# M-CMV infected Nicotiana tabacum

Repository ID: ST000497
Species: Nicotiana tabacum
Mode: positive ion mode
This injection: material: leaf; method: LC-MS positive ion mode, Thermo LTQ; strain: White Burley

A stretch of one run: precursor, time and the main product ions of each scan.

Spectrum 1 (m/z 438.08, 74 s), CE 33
394.12 100

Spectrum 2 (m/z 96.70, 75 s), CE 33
68.00 1
69.05 1
96.92 100

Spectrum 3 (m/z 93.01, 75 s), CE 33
61.01 1
74.92 9
82.93 1
93.04 100

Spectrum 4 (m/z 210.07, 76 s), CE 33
174.88 5
192.98 100

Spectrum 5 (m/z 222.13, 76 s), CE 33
112.93 10
168.98 10
186.85 100
203.44 2
204.15 11
204.99 13

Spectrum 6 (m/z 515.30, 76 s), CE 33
341.37 10
342.31 2
432.21 9
458.39 12
459.44 2
469.35 100
470.38 25
472.29 3
497.41 8

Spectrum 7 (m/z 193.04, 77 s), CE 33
147.06 7
174.89 100

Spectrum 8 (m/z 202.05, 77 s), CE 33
61.98 7
101.97 100
146.04 10

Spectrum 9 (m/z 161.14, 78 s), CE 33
86.92 1
117.84 12
119.00 2
130.05 1
142.17 2
143.01 3
144.08 2
146.07 2
159.25 1
160.98 100

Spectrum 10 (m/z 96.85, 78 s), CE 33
54.89 1
68.96 1
96.89 100

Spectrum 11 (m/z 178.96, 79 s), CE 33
119.91 4
129.98 7
132.05 100
132.98 3
147.92 17
160.97 6
162.09 5

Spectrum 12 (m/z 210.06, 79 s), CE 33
175.00 6
177.96 2
192.95 100

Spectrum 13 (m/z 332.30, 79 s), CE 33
152.02 5
170.04 7
314.18 100
315.17 11

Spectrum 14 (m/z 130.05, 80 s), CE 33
83.88 100
102.01 3
110.95 3
130.03 75

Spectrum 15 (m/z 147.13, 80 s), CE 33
73.78 15
99.94 4
100.91 7
101.99 3
105.93 55
118.95 7
127.94 19
128.98 44
129.84 100
147.08 19

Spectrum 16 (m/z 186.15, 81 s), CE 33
140.03 22
168.17 6
169.05 100

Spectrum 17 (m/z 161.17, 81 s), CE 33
105.92 4
106.92 25
132.00 6
143.97 100
161.05 31

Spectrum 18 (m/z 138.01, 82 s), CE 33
120.92 100

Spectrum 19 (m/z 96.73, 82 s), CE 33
69.04 1
96.93 100

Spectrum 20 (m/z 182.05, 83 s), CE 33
134.17 3
136.02 22
164.99 100

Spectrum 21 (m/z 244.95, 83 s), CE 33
112.85 100

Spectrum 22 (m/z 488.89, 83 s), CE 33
245.02 100

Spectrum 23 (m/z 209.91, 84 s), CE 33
174.99 6
178.07 9
192.91 100

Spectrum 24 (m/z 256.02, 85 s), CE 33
238.97 100

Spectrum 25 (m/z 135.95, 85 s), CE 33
89.04 13
106.83 4
118.98 100
135.97 49

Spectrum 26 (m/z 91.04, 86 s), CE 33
61.92 3
90.98 100

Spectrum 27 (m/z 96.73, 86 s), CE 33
68.88 1
96.84 100

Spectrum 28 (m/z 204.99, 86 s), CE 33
170.16 7
186.14 11
187.24 27
187.94 100

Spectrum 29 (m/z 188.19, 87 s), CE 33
169.93 100
171.05 2

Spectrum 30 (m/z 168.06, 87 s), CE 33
120.94 4
121.92 3
125.91 47
134.79 8
139.00 2
140.05 3
149.06 5
150.91 100
152.07 5
168.11 2

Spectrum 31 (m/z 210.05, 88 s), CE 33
166.14 9
175.00 5
177.93 12
192.87 100

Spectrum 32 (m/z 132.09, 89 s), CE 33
85.92 100
131.88 3

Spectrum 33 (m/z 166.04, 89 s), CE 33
132.91 7
134.01 2
148.89 100

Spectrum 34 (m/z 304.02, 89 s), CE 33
132.04 4
199.01 19
285.26 3
286.82 100

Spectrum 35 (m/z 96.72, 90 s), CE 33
68.95 1
96.86 100

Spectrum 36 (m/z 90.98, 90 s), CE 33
61.77 4
72.89 2
90.90 100

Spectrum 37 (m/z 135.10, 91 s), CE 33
88.99 100
135.10 5

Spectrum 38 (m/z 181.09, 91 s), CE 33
131.91 3
132.92 58
133.96 100
134.94 24
148.93 6
160.83 2
161.96 5
162.98 15

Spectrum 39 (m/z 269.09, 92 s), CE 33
89.12 5
134.97 100

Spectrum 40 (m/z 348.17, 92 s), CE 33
118.88 4
135.99 100
136.92 6
268.17 5
330.11 34
331.05 4

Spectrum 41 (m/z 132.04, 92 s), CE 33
85.84 100
132.03 4

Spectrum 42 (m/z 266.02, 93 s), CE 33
132.13 66
135.06 85
176.04 51
189.94 50
220.21 15
233.85 100
247.24 10
248.24 13
249.30 11
252.00 25

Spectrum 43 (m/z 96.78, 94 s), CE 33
54.98 1
68.79 1
78.88 1
96.84 100

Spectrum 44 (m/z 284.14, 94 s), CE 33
151.89 100
266.93 3

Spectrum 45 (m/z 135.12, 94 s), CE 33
88.99 100
134.98 4

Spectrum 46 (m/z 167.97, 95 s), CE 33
150.96 100

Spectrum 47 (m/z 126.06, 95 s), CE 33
108.88 100
125.93 10

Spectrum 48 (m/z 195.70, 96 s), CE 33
163.14 24
163.92 100
166.99 2
177.05 9
178.01 9
179.01 4
181.64 6

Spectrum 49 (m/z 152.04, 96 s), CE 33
88.89 5
107.05 4
109.07 4
119.84 2
122.91 100
123.91 20
132.92 11
134.07 9
135.02 49
152.03 15

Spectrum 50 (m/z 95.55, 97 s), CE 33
94.94 87
95.93 100

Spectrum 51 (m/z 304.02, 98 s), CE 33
199.06 18
285.31 6
286.82 100

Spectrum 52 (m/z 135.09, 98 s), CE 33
88.24 2
89.00 100
135.13 14

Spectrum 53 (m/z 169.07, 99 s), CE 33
123.01 26
141.01 4
150.95 4
151.95 100

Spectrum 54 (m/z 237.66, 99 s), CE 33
71.89 28
129.06 5
130.11 6
147.06 16
185.11 49
186.15 5
213.14 100
214.15 10
219.89 4
226.13 8

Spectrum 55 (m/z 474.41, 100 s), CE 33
147.01 11
226.23 24
244.07 16
245.15 13
262.22 100
263.26 10
328.30 13
375.38 14
439.37 8
456.51 10

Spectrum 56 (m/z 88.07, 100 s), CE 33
86.98 10
87.96 100

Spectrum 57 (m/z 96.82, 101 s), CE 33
68.94 1
96.91 100

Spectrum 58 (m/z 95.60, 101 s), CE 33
94.84 100
95.86 89

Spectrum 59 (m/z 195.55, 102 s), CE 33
134.89 4
162.82 23
163.81 100
177.06 10
177.96 9
178.95 4
181.79 6

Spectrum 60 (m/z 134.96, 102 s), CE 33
88.96 100
134.97 14

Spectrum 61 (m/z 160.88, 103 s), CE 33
87.91 61
105.91 8
107.00 19
128.89 7
131.95 11
132.88 8
141.96 10
143.00 23
144.03 100
161.05 10

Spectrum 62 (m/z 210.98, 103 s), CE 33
88.04 2
174.97 7
177.87 27
192.83 100
193.98 5

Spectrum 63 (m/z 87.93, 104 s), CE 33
71.00 1
87.97 100

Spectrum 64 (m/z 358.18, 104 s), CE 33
144.94 4
162.86 11
208.38 2
209.05 30
217.01 2
258.99 24
276.93 6
295.04 100
305.00 6
340.75 16

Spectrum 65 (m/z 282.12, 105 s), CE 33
84.94 8
136.04 8
144.94 3
162.94 9
207.03 2
211.03 5
228.87 100
246.26 7
247.08 35
263.92 3

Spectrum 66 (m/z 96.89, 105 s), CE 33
68.97 1
96.89 100

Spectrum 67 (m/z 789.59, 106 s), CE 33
285.31 18
447.57 10
627.57 26
628.59 11
706.45 100
707.60 35
732.63 88
733.71 33
746.51 21
771.65 15

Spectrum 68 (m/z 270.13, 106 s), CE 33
253.04 100

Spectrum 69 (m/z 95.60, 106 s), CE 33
94.94 100
95.86 81

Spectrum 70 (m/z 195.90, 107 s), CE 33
162.94 12
163.87 100
177.03 5
177.99 6
178.96 3
181.87 4
186.19 7

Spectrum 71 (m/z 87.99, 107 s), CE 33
71.04 1
87.98 100

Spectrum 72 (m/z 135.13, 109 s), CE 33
88.92 100
135.05 22

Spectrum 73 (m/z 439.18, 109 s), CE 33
173.99 10
220.09 100

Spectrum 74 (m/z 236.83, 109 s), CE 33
159.10 48
163.02 37
176.15 16
191.04 12
204.03 15
205.03 12
209.12 12
218.07 36
219.09 100
220.08 57

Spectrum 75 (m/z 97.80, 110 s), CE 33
68.94 3
97.86 100

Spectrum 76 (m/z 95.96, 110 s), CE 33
66.92 1
95.84 100

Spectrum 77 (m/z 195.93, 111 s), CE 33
163.16 19
164.00 100
176.98 5
177.98 6
179.06 4
181.29 3
181.91 3

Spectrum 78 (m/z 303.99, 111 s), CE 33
198.99 18
229.25 3
285.10 3
286.06 13
286.84 100

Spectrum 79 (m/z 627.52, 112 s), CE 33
188.24 11
219.16 100
220.27 14
285.27 10
544.37 74
545.53 15
570.55 66
571.56 19
584.43 19
585.58 9

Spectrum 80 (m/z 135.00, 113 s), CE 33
88.86 100
106.99 3
134.96 22

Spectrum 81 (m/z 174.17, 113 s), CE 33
126.14 12
127.00 54
128.01 100
156.08 4
157.15 6

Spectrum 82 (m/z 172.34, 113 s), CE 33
124.03 2
125.13 21
126.11 72
127.04 100
154.97 5
156.02 4

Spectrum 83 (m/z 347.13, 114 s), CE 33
127.09 4
128.02 5
172.33 7
173.19 84
174.12 100
175.22 6

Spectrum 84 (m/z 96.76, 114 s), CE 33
95.92 67
96.91 100

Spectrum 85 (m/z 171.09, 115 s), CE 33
124.10 28
125.07 100
126.08 74
153.00 3
154.09 6
155.09 3

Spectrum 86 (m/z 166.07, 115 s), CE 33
120.03 100
149.03 4

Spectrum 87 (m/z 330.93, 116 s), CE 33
120.07 8
166.05 100

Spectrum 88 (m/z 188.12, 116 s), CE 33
88.00 16
142.09 5
152.03 6
153.12 6
155.01 62
156.03 23
159.13 6
168.97 36
170.01 66
170.98 100

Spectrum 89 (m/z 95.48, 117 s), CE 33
94.85 100

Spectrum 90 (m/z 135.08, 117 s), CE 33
88.89 100
106.97 3
135.03 22

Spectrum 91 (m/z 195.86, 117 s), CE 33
150.09 4
163.17 20
163.94 100
177.04 5
178.08 5
179.05 4
181.90 6

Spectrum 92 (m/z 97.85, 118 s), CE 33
68.95 2
97.93 100

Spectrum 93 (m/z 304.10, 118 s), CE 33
185.11 3
199.10 18
215.07 3
285.29 3
286.32 30
286.99 100

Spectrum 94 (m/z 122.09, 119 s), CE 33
104.95 100
122.05 22

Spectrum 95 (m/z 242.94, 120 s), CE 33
105.05 4
121.93 100
225.12 2

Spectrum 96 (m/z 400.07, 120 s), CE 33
122.01 100
278.63 4
279.26 23

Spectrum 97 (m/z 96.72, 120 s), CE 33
68.94 1
96.81 100

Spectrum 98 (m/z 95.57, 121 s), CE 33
94.94 100
95.82 72

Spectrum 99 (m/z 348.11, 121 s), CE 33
124.99 2
168.92 100
180.08 11
313.13 8
329.19 11
330.81 35

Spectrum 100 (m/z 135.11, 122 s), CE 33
88.93 100
107.01 3
116.87 3
135.04 31
